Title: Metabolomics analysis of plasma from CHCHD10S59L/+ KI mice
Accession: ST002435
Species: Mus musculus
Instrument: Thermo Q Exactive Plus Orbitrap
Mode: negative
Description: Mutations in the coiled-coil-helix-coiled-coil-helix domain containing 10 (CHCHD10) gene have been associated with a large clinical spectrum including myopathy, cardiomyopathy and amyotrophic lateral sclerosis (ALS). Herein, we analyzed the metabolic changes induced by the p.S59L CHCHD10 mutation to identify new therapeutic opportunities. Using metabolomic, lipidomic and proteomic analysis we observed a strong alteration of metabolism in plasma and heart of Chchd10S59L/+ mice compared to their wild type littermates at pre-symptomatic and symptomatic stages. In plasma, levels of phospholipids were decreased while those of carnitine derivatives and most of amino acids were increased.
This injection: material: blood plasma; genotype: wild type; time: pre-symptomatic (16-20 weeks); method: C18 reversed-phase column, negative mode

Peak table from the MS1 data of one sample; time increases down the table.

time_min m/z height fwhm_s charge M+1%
16.26 114.989 1.9e5 9 - -
16.28 146.922 1.6e5 6 - -
16.28 551.403 1.4e5 18 1 38
16.30 862.555 1.3e5 14 - -
16.31 115.886 1.4e5 5 - -
16.32 75.007 1.5e5 18 - -
16.36 511.329 3.0e5 13 1 43
16.36 115.952 1.3e5 5 - -
16.37 755.859 1.5e5 13 - -
16.37 541.334 1.4e5 22 1 31
16.38 861.550 2.7e5 27 - -
16.39 673.483 2.0e5 23 1 50
16.40 556.309 2.1e5 2 1 34
16.40 115.887 1.3e5 4 - -
16.45 376.928 3.9e5 3 - -
16.46 617.390 3.3e5 3 1 48
16.46 113.023 1.5e5 12 - -
